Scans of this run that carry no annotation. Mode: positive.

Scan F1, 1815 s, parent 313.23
peak_mz = [99.14, 129.00, 144.19, 159.12, 160.09, 166.94, 182.84, 186.72, 205.12, 212.92, 214.92, 225.35, 230.62, 239.18, 241.27, 241.92, 253.91, 255.40, 259.34, 263.12, 265.87, 268.98, 270.15, 276.27, 280.18, 281.03, 284.17, 285.52, 289.60, 292.85, 293.97, 294.67, 296.18, 298.27, 301.56, 313.29];
relInt = [9, 11, 12, 22, 8, 10, 14, 10, 9, 20, 12, 18, 11, 22, 15, 11, 10, 12, 31, 10, 22, 24, 15, 38, 37, 43, 28, 56, 11, 11, 11, 16, 19, 19, 35, 100];

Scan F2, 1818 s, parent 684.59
peak_mz = [286.33, 296.15, 302.98, 311.08, 333.12, 404.98, 473.23, 530.41, 533.33, 537.80, 542.60, 560.98, 567.72, 572.44, 574.80, 584.39, 585.59, 604.51, 605.50, 608.90, 609.67, 616.52, 622.03, 624.22, 640.47, 642.41, 652.40, 653.13, 655.53, 661.12, 666.10, 667.39, 672.26, 676.27, 684.47];
relInt = [41, 11, 8, 7, 14, 6, 18, 85, 15, 39, 34, 26, 30, 63, 100, 35, 6, 14, 35, 10, 79, 46, 16, 60, 29, 58, 40, 23, 32, 12, 38, 19, 13, 53, 77];

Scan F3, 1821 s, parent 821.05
peak_mz = [301.99, 346.98, 436.42, 455.25, 463.09, 487.78, 505.86, 516.99, 563.94, 577.45, 579.57, 597.32, 616.74, 664.92, 674.28, 689.74, 692.38, 705.09, 706.28, 723.45, 728.24, 730.44, 746.09, 751.96, 757.49, 758.35, 760.00, 762.00, 770.76, 775.63, 776.50, 784.88, 785.60, 802.27, 803.42, 821.24];
relInt = [37, 29, 21, 42, 51, 26, 46, 35, 22, 56, 92, 49, 37, 32, 40, 35, 18, 30, 22, 43, 21, 64, 22, 40, 32, 18, 22, 75, 81, 47, 48, 39, 33, 78, 100, 76];

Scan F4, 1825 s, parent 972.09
peak_mz = [468.92, 538.40, 542.19, 559.52, 575.06, 594.50, 644.17, 662.43, 717.31, 722.19, 760.52, 812.35, 817.97, 832.77, 835.36, 837.96, 847.16, 849.86, 865.98, 871.11, 903.85, 915.71, 922.59, 926.38, 928.36, 936.44, 942.69, 944.01, 953.95];
relInt = [10, 19, 30, 17, 6, 7, 17, 7, 22, 14, 34, 13, 49, 6, 100, 6, 16, 24, 8, 16, 41, 23, 21, 10, 43, 44, 8, 43, 11];

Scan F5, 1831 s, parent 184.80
peak_mz = [68.81, 70.94, 79.07, 81.06, 85.82, 87.04, 89.01, 97.91, 98.88, 106.77, 108.72, 116.63, 125.16, 139.70, 140.86, 143.22, 151.49, 157.40, 160.86, 161.91, 166.04, 166.95, 169.99, 173.66, 184.77];
relInt = [34, 10, 8, 14, 2, 12, 2, 10, 100, 1, 1, 2, 4, 7, 3, 2, 2, 3, 4, 3, 2, 2, 4, 2, 1];

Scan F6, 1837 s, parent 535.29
peak_mz = [177.92, 184.93, 195.61, 206.84, 220.98, 221.77, 224.70, 233.25, 237.00, 257.41, 259.42, 261.53, 285.28, 293.25, 294.95, 295.91, 304.31, 305.02, 306.19, 308.02, 323.23, 335.93, 345.29, 346.92, 351.09, 352.01, 421.17, 422.40, 423.22, 449.07, 450.10, 451.24, 471.10, 478.02, 506.73, 517.27];
relInt = [2, 6, 12, 2, 11, 1, 5, 2, 2, 6, 9, 1, 2, 3, 56, 16, 1, 12, 6, 2, 2, 2, 3, 7, 100, 10, 5, 14, 4, 11, 35, 5, 2, 2, 2, 2];

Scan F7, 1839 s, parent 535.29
peak_mz = [153.97, 184.76, 192.16, 194.31, 221.09, 245.09, 261.46, 262.82, 264.65, 269.76, 274.26, 295.02, 295.96, 300.31, 305.07, 305.91, 333.22, 351.02, 352.09, 358.24, 381.32, 402.90, 404.56, 421.25, 422.03, 423.25, 438.64, 450.09, 450.82, 453.93, 474.72, 501.38, 516.35, 523.88, 535.64];
relInt = [6, 4, 2, 6, 17, 2, 6, 2, 12, 1, 3, 52, 2, 2, 21, 2, 1, 100, 29, 7, 7, 4, 5, 4, 20, 2, 2, 22, 4, 2, 2, 2, 6, 4, 2];

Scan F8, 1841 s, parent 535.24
peak_mz = [148.93, 177.98, 221.08, 245.08, 261.60, 263.25, 267.15, 271.09, 284.87, 285.59, 287.65, 294.91, 295.92, 298.97, 305.12, 351.08, 352.09, 382.30, 406.59, 422.11, 422.89, 433.16, 439.24, 450.21, 451.01, 457.63, 470.66, 499.23, 521.03, 533.15, 535.48];
relInt = [2, 1, 7, 2, 6, 5, 6, 5, 3, 3, 3, 46, 2, 2, 31, 100, 28, 1, 2, 15, 2, 6, 2, 5, 7, 3, 2, 3, 1, 2, 2];

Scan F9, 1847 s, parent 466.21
peak_mz = [145.17, 148.92, 163.00, 174.81, 177.16, 189.07, 191.10, 199.06, 202.37, 202.99, 213.16, 226.95, 230.77, 241.13, 243.21, 244.94, 267.25, 276.09, 290.07, 295.10, 301.80, 304.02, 315.95, 323.13, 329.98, 332.04, 341.13, 341.98, 344.16, 370.13, 371.98, 384.08, 410.21, 444.96, 447.71, 448.66];
relInt = [3, 3, 7, 4, 10, 4, 4, 4, 4, 4, 4, 9, 7, 3, 3, 6, 3, 9, 5, 7, 22, 5, 15, 61, 4, 3, 100, 3, 4, 13, 5, 16, 4, 4, 12, 3];

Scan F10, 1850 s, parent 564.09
peak_mz = [205.37, 337.02, 354.82, 358.22, 378.42, 379.20, 380.00, 391.57, 433.15, 438.10, 445.26, 450.20, 452.10, 460.81, 476.87, 490.34, 494.74, 495.41, 496.66, 506.06, 506.98, 518.30, 518.95, 526.02, 529.12, 530.74, 533.08, 536.85, 538.78, 545.24, 545.95, 546.91, 548.27, 551.87, 553.02, 564.41];
relInt = [20, 23, 20, 18, 39, 80, 39, 16, 26, 19, 41, 23, 19, 23, 25, 27, 17, 40, 30, 20, 25, 39, 16, 30, 45, 34, 30, 29, 33, 100, 16, 66, 34, 90, 33, 49];

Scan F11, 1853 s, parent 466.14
peak_mz = [134.92, 159.11, 173.10, 175.25, 177.05, 182.04, 208.07, 213.30, 241.32, 255.29, 258.66, 315.76, 318.11, 322.67, 323.28, 329.70, 330.31, 332.13, 338.24, 341.21, 344.05, 355.03, 356.23, 358.37, 370.15, 372.11, 384.07, 385.71, 388.01, 395.96, 405.26, 417.15, 437.23, 449.22, 450.43, 466.17];
relInt = [3, 3, 4, 8, 5, 4, 4, 5, 7, 5, 5, 6, 10, 14, 39, 12, 9, 5, 3, 100, 11, 8, 7, 5, 20, 9, 12, 8, 3, 4, 4, 4, 4, 4, 4, 5];

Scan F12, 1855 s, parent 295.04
peak_mz = [92.89, 103.03, 120.03, 143.15, 148.97, 175.96, 181.05, 183.27, 185.04, 194.77, 198.00, 212.86, 222.14, 224.74, 226.89, 229.00, 232.39, 237.43, 238.16, 239.09, 247.18, 249.91, 251.04, 253.11, 258.02, 259.15, 262.78, 266.07, 267.00, 267.90, 274.55, 276.11, 277.08, 279.07, 292.06, 295.36];
relInt = [2, 4, 75, 2, 4, 2, 2, 3, 2, 7, 4, 8, 2, 3, 8, 2, 3, 6, 3, 2, 4, 15, 6, 3, 6, 4, 2, 4, 100, 3, 3, 5, 19, 3, 3, 9];

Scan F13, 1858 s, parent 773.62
peak_mz = [398.17, 410.91, 455.39, 459.02, 470.36, 478.25, 488.47, 503.43, 517.90, 527.76, 534.03, 568.80, 583.33, 601.84, 603.25, 622.43, 631.15, 639.99, 644.52, 649.50, 654.15, 655.77, 671.12, 678.96, 687.34, 692.32, 716.04, 730.40, 731.76, 738.57, 745.08, 746.03, 754.77, 755.71, 764.72, 774.00];
relInt = [8, 9, 12, 10, 6, 13, 22, 20, 25, 11, 39, 4, 13, 17, 14, 20, 35, 20, 11, 8, 10, 56, 9, 10, 11, 34, 100, 13, 20, 22, 43, 6, 84, 15, 60, 34];

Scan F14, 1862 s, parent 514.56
peak_mz = [226.92, 253.14, 266.47, 270.62, 296.59, 300.99, 304.49, 329.34, 356.40, 363.00, 374.31, 380.96, 402.17, 423.03, 429.18, 430.09, 441.71, 442.46, 443.66, 453.42, 456.19, 457.06, 460.49, 468.35, 469.53, 471.35, 473.24, 482.06, 483.02, 485.93, 493.48, 496.15, 497.12, 500.18, 512.64, 514.41];
relInt = [19, 23, 22, 32, 17, 35, 19, 38, 16, 20, 12, 15, 94, 19, 31, 16, 29, 21, 15, 12, 15, 51, 21, 16, 24, 16, 30, 47, 14, 38, 16, 75, 100, 24, 19, 55];

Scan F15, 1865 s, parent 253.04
peak_mz = [94.52, 98.97, 105.10, 108.29, 148.80, 154.92, 157.04, 159.17, 171.06, 175.04, 179.06, 182.16, 182.93, 184.23, 185.19, 187.92, 197.12, 198.24, 199.21, 207.03, 208.08, 210.09, 211.02, 220.29, 224.09, 225.02, 228.78, 229.50, 234.38, 235.16, 236.19, 237.26, 238.20, 239.51, 243.10, 253.06];
relInt = [32, 26, 10, 14, 18, 32, 44, 17, 67, 10, 19, 15, 41, 15, 34, 21, 89, 31, 18, 42, 13, 23, 54, 9, 25, 46, 11, 14, 31, 68, 39, 10, 12, 21, 12, 100];

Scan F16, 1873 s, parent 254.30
peak_mz = [78.73, 81.04, 95.09, 98.70, 108.82, 116.79, 126.80, 137.02, 142.81, 145.15, 150.74, 155.17, 156.03, 156.98, 159.94, 172.18, 177.18, 184.95, 197.04, 208.63, 211.15, 212.08, 213.27, 217.21, 222.66, 223.55, 225.08, 226.12, 227.20, 230.42, 236.02, 237.06, 237.74, 239.90, 249.70, 254.06];
relInt = [44, 31, 12, 10, 9, 7, 16, 8, 15, 6, 5, 6, 29, 6, 16, 23, 7, 12, 17, 12, 34, 8, 18, 38, 36, 26, 26, 33, 6, 6, 21, 28, 14, 23, 10, 100];

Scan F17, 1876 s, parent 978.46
peak_mz = [275.31, 488.52, 556.26, 569.40, 622.99, 723.38, 732.47, 747.50, 765.10, 766.56, 776.70, 792.30, 833.43, 842.06, 846.07, 853.08, 864.70, 871.16, 883.11, 892.46, 909.46, 913.00, 916.68, 919.49, 922.38, 926.79, 930.04, 936.50, 937.31, 942.09, 946.49, 948.85, 950.80, 961.47, 964.09, 978.47];
relInt = [70, 39, 25, 9, 14, 26, 26, 8, 21, 12, 14, 33, 13, 10, 28, 12, 11, 27, 27, 79, 24, 38, 48, 100, 14, 5, 26, 36, 6, 34, 8, 43, 35, 39, 54, 85];

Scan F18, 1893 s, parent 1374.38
peak_mz = [565.43, 654.99, 686.89, 784.32, 802.92, 918.49, 933.14, 948.95, 952.43, 973.26, 1003.72, 1012.83, 1041.28, 1061.56, 1075.01, 1103.48, 1112.36, 1132.55, 1153.91, 1178.06, 1187.17, 1190.57, 1215.95, 1239.46, 1245.62, 1257.56, 1265.53, 1303.73, 1305.89, 1306.61, 1324.61, 1325.24, 1330.61, 1352.20, 1356.66, 1365.35];
relInt = [49, 54, 12, 29, 49, 22, 19, 13, 49, 17, 84, 26, 36, 55, 22, 31, 53, 34, 14, 39, 25, 15, 28, 36, 14, 32, 59, 43, 40, 49, 48, 80, 30, 100, 59, 74];

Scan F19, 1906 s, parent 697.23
peak_mz = [196.87, 212.97, 369.20, 381.25, 394.52, 427.49, 458.11, 469.95, 470.57, 473.03, 485.09, 488.28, 499.76, 503.92, 520.48, 530.55, 580.85, 583.42, 598.22, 612.05, 621.16, 625.01, 629.35, 635.19, 650.05, 651.32, 653.39, 656.16, 660.98, 665.90, 667.65, 678.18, 678.90, 679.61, 685.87, 697.33];
relInt = [75, 10, 100, 33, 9, 21, 58, 17, 9, 40, 15, 90, 19, 21, 29, 67, 53, 13, 22, 40, 66, 12, 77, 13, 31, 25, 59, 41, 18, 53, 79, 35, 44, 15, 46, 82];

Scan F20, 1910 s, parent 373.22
peak_mz = [149.06, 157.05, 164.45, 166.80, 173.32, 197.08, 215.92, 225.36, 238.83, 250.22, 251.03, 259.20, 260.10, 293.17, 302.33, 303.37, 308.30, 312.56, 314.10, 317.23, 318.02, 319.27, 325.82, 330.15, 331.73, 337.29, 343.04, 343.94, 344.99, 348.76, 349.71, 354.01, 355.13, 356.02, 356.96, 373.05];
relInt = [4, 3, 2, 2, 2, 3, 4, 5, 3, 3, 3, 2, 3, 3, 3, 4, 6, 2, 10, 7, 3, 7, 11, 4, 6, 16, 4, 10, 4, 5, 2, 14, 100, 10, 4, 24];

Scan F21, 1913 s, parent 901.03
peak_mz = [418.96, 490.22, 492.29, 502.07, 508.89, 516.61, 541.14, 542.24, 553.91, 564.87, 588.10, 596.33, 608.28, 651.01, 718.90, 746.60, 762.98, 773.74, 775.15, 780.86, 787.25, 801.88, 817.19, 831.96, 840.61, 841.64, 844.16, 844.90, 855.08, 855.83, 859.84, 862.07, 868.16, 870.82, 883.67, 900.97];
relInt = [74, 17, 16, 24, 40, 25, 16, 32, 44, 16, 16, 21, 18, 17, 12, 100, 19, 50, 23, 11, 15, 37, 17, 31, 61, 47, 31, 13, 34, 60, 14, 27, 73, 66, 26, 72];

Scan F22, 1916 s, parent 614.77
peak_mz = [217.26, 230.19, 236.02, 241.05, 243.46, 260.00, 266.68, 280.33, 290.65, 330.96, 366.83, 406.03, 441.42, 454.39, 458.00, 460.45, 461.06, 469.25, 470.18, 496.07, 499.33, 502.37, 523.28, 542.93, 546.17, 558.21, 566.79, 578.19, 581.90, 583.36, 586.16, 587.28, 596.05, 597.09, 611.97, 614.47];
relInt = [8, 6, 7, 6, 8, 6, 9, 6, 8, 16, 15, 6, 20, 10, 13, 39, 8, 37, 33, 32, 8, 14, 8, 18, 21, 7, 14, 13, 16, 20, 22, 7, 29, 15, 15, 100];

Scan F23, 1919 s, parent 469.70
peak_mz = [178.93, 200.26, 264.73, 275.94, 283.95, 295.07, 310.50, 312.06, 323.02, 333.03, 338.06, 339.28, 347.02, 352.06, 364.76, 366.23, 367.96, 393.23, 395.22, 397.34, 409.91, 413.58, 415.41, 423.23, 428.36, 432.90, 437.41, 439.12, 442.04, 442.66, 450.29, 451.41, 452.27, 455.16, 459.24, 470.05];
relInt = [23, 12, 24, 13, 5, 17, 15, 19, 5, 19, 26, 29, 8, 6, 25, 15, 16, 9, 9, 9, 9, 5, 8, 25, 20, 19, 10, 8, 33, 19, 17, 69, 85, 22, 8, 100];

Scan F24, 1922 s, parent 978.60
peak_mz = [491.94, 529.02, 549.23, 602.90, 622.96, 640.28, 672.13, 691.08, 708.32, 737.58, 756.45, 779.79, 792.85, 802.02, 819.92, 842.72, 863.26, 866.58, 890.25, 891.45, 897.05, 899.50, 900.62, 902.25, 905.98, 914.12, 918.39, 920.47, 943.04, 950.80, 959.33, 960.28, 978.83];
relInt = [75, 9, 21, 25, 24, 83, 12, 27, 8, 7, 51, 25, 24, 4, 56, 15, 39, 17, 57, 54, 88, 60, 28, 14, 43, 24, 100, 15, 16, 14, 13, 51, 86];

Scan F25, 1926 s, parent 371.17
peak_mz = [116.64, 124.96, 131.13, 143.07, 158.72, 170.90, 183.26, 184.97, 187.24, 199.12, 211.09, 225.06, 226.92, 229.10, 234.97, 238.70, 240.85, 243.02, 245.11, 248.63, 252.70, 253.37, 271.06, 277.15, 279.38, 283.30, 284.64, 293.02, 297.25, 301.21, 311.37, 317.12, 323.33, 325.08, 335.20, 353.14];
relInt = [3, 2, 2, 3, 3, 2, 3, 3, 3, 5, 8, 2, 7, 7, 2, 2, 6, 4, 5, 5, 7, 2, 9, 6, 4, 6, 5, 5, 3, 2, 4, 5, 3, 11, 44, 100];

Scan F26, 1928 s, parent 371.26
peak_mz = [130.92, 142.94, 156.93, 159.04, 168.98, 171.14, 183.08, 185.10, 199.11, 209.29, 211.05, 225.23, 227.29, 230.92, 235.15, 239.05, 242.86, 244.97, 253.11, 257.21, 259.01, 271.24, 275.18, 279.13, 283.21, 293.19, 297.27, 299.22, 301.07, 311.09, 317.17, 325.09, 335.18, 353.17, 354.32, 371.31];
relInt = [2, 2, 2, 6, 4, 6, 7, 3, 4, 7, 4, 3, 6, 2, 5, 2, 3, 5, 6, 4, 5, 5, 2, 3, 3, 4, 2, 2, 2, 4, 12, 2, 42, 100, 3, 3];

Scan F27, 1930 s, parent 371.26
peak_mz = [159.13, 183.17, 185.18, 196.88, 199.00, 200.32, 206.75, 209.20, 210.96, 219.03, 223.24, 226.98, 228.92, 235.25, 238.81, 242.94, 244.99, 250.93, 252.90, 255.07, 257.17, 259.14, 265.24, 267.01, 277.21, 278.87, 283.12, 293.05, 301.21, 309.40, 311.25, 317.25, 324.95, 335.16, 353.17, 354.20];
relInt = [3, 4, 3, 5, 4, 3, 2, 3, 5, 3, 2, 5, 4, 2, 4, 4, 5, 3, 2, 2, 4, 3, 3, 2, 2, 3, 3, 3, 3, 2, 4, 14, 3, 48, 100, 3];

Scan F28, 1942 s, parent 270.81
peak_mz = [80.94, 86.61, 95.13, 98.83, 105.68, 116.89, 126.61, 137.01, 157.98, 168.72, 170.15, 171.01, 171.89, 184.99, 196.67, 197.86, 200.92, 203.57, 208.04, 211.70, 212.66, 221.16, 222.44, 225.07, 227.16, 229.15, 242.02, 243.13, 246.45, 247.85, 252.15, 252.95, 253.98, 267.93, 268.82, 271.14];
relInt = [12, 8, 6, 24, 10, 9, 9, 9, 7, 8, 8, 16, 7, 46, 6, 3, 8, 6, 3, 15, 5, 7, 5, 9, 5, 10, 17, 3, 4, 16, 5, 47, 4, 7, 3, 100];

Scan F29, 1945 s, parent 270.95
peak_mz = [80.91, 98.81, 116.81, 130.95, 145.18, 167.06, 168.85, 169.99, 171.26, 172.06, 173.82, 176.80, 184.95, 202.69, 203.87, 205.93, 209.11, 212.21, 219.06, 221.17, 224.04, 227.28, 246.75, 252.26, 253.02, 253.68, 269.31];
relInt = [5, 38, 5, 2, 6, 10, 3, 13, 12, 17, 3, 3, 38, 25, 32, 2, 6, 41, 2, 4, 7, 6, 4, 11, 100, 2, 9];

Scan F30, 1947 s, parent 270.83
peak_mz = [98.66, 116.90, 134.22, 139.81, 155.92, 161.16, 169.21, 170.08, 172.18, 185.02, 186.32, 190.17, 195.11, 201.18, 201.88, 211.17, 212.70, 224.98, 227.18, 229.14, 234.66, 242.21, 244.18, 248.61, 252.70, 253.38, 254.18, 256.31, 266.68, 271.23];
relInt = [5, 5, 1, 3, 2, 1, 2, 1, 3, 15, 2, 1, 1, 1, 4, 2, 2, 8, 3, 5, 3, 4, 2, 2, 20, 2, 1, 6, 2, 100];

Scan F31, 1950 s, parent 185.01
peak_mz = [57.03, 58.80, 68.88, 70.99, 79.19, 79.98, 80.97, 86.94, 98.79, 103.66, 107.30, 116.56, 139.45];
relInt = [6, 3, 47, 8, 8, 2, 26, 13, 100, 2, 2, 3, 8];

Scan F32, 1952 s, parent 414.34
peak_mz = [157.98, 174.94, 185.24, 188.95, 199.08, 201.09, 203.13, 211.23, 212.91, 215.26, 217.10, 227.09, 229.14, 241.14, 243.09, 244.32, 251.03, 252.03, 258.90, 264.23, 278.04, 279.94, 300.38, 303.97, 306.20, 311.28, 318.14, 320.15, 321.23, 332.30, 338.48, 339.18, 357.42, 358.23, 396.24, 414.32];
relInt = [6, 9, 5, 4, 9, 6, 3, 5, 4, 8, 4, 4, 7, 3, 13, 7, 4, 4, 4, 7, 9, 4, 3, 3, 4, 4, 8, 7, 63, 11, 12, 100, 3, 3, 11, 4];

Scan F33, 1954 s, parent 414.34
peak_mz = [119.07, 146.94, 149.05, 159.08, 160.83, 185.49, 189.25, 198.14, 200.34, 201.02, 202.97, 210.99, 211.87, 215.05, 225.01, 225.76, 227.02, 229.15, 231.95, 237.93, 239.16, 243.25, 264.12, 265.83, 267.02, 270.15, 278.01, 295.25, 296.58, 321.20, 332.01, 337.21, 339.15, 385.34, 395.17, 396.58];
relInt = [4, 11, 4, 4, 3, 4, 10, 2, 4, 6, 7, 6, 2, 5, 5, 4, 3, 6, 3, 4, 5, 7, 3, 3, 2, 3, 3, 5, 4, 36, 5, 2, 100, 4, 3, 8];

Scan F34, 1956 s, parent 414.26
peak_mz = [118.92, 157.82, 161.15, 162.50, 175.16, 176.92, 184.76, 201.03, 205.06, 211.08, 212.93, 215.14, 225.22, 229.11, 240.14, 243.15, 250.02, 251.75, 257.02, 260.12, 264.09, 278.05, 280.14, 282.06, 289.99, 293.83, 295.20, 297.37, 311.43, 319.82, 321.20, 331.93, 338.37, 339.18, 358.28, 396.17];
relInt = [3, 5, 4, 5, 8, 4, 4, 7, 3, 8, 3, 6, 7, 6, 6, 14, 4, 7, 7, 3, 5, 7, 4, 3, 3, 10, 6, 8, 4, 4, 26, 11, 9, 100, 7, 12];

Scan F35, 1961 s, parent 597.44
peak_mz = [201.54, 257.26, 270.64, 278.79, 281.28, 360.27, 369.12, 393.11, 399.25, 409.10, 412.89, 420.12, 435.11, 462.31, 467.96, 495.13, 495.98, 498.99, 511.88, 533.42, 540.24, 551.15, 553.77, 561.05, 569.27, 574.98, 575.60, 578.90, 579.60, 580.57, 582.97];
relInt = [13, 41, 22, 13, 8, 10, 48, 30, 7, 15, 55, 27, 94, 4, 31, 22, 10, 13, 28, 9, 19, 47, 51, 49, 12, 100, 9, 23, 34, 35, 12];

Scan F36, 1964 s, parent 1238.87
peak_mz = [545.67, 611.94, 644.09, 704.50, 862.23, 915.49, 961.94, 965.37, 975.43, 977.67, 986.42, 1026.46, 1068.41, 1082.67, 1124.26, 1126.92, 1135.44, 1179.24, 1199.48, 1202.34, 1209.80, 1221.18, 1226.17, 1237.00, 1238.68];
relInt = [23, 50, 7, 32, 29, 33, 23, 6, 20, 12, 55, 18, 5, 28, 100, 22, 34, 26, 20, 18, 73, 13, 25, 19, 66];

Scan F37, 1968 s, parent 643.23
peak_mz = [200.51, 247.97, 255.23, 275.67, 281.11, 327.21, 332.95, 372.97, 390.04, 402.35, 403.11, 418.12, 423.63, 444.19, 459.32, 466.41, 487.33, 495.19, 497.23, 505.60, 507.02, 512.96, 529.53, 534.75, 545.33, 549.33, 581.76, 583.39, 584.44, 598.29, 599.98, 606.44, 613.57, 625.20, 632.54, 643.27];
relInt = [3, 5, 3, 2, 4, 3, 14, 7, 2, 4, 100, 4, 4, 2, 6, 2, 7, 3, 2, 3, 5, 5, 5, 4, 5, 3, 3, 7, 3, 4, 6, 2, 2, 13, 3, 13];

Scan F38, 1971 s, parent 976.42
peak_mz = [375.17, 382.04, 506.65, 509.15, 510.09, 525.40, 526.14, 528.74, 530.39, 535.20, 543.54, 544.15, 545.48, 547.86, 548.79, 566.34, 582.34, 602.22, 637.27, 642.40, 735.24, 761.32, 766.00, 793.96, 822.53, 846.27, 865.40, 915.36, 916.82, 931.76, 932.78, 940.24, 956.87, 959.35, 972.72, 976.24];
relInt = [21, 70, 37, 91, 93, 100, 58, 44, 37, 32, 37, 81, 49, 25, 66, 73, 33, 53, 22, 29, 34, 41, 30, 22, 22, 44, 28, 50, 23, 37, 27, 99, 39, 59, 24, 96];

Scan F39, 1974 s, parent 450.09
peak_mz = [127.14, 239.05, 280.03, 293.98, 309.96, 312.15, 321.20, 321.84, 323.12, 338.99, 350.12, 357.24, 361.32, 376.22, 386.21, 390.53, 403.19, 405.96, 413.98, 420.11, 421.20, 427.18, 431.26, 432.20, 450.38];
relInt = [3, 4, 2, 10, 2, 12, 20, 5, 8, 27, 5, 21, 2, 9, 16, 7, 3, 17, 16, 8, 8, 2, 10, 14, 100];

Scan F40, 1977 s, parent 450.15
peak_mz = [194.63, 201.09, 218.86, 221.14, 242.43, 250.29, 253.39, 287.11, 320.47, 339.04, 356.40, 357.28, 362.21, 372.57, 374.80, 386.26, 407.22, 414.29, 419.25, 424.57, 432.07, 432.70, 450.40];
relInt = [13, 5, 4, 2, 2, 7, 10, 7, 3, 39, 2, 100, 13, 8, 7, 39, 2, 93, 15, 5, 31, 10, 87];

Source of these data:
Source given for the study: lichen-associated bacterial communities
Acquired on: Ion trap LC/MS Thermo
Preparation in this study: Bacterial extracts analysed by LC-MS on a Thermo ion trap instrument in positive ionisation mode.
Study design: Extracts of bacteria associated with lichens were profiled by LC-MS in positive mode. The design has no explicit treatment groups; each run is a different isolate or community.
Run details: method: positive mode, ion trap LC-MS
Dataset: lichen-associated bacterial communities extracts positive mode
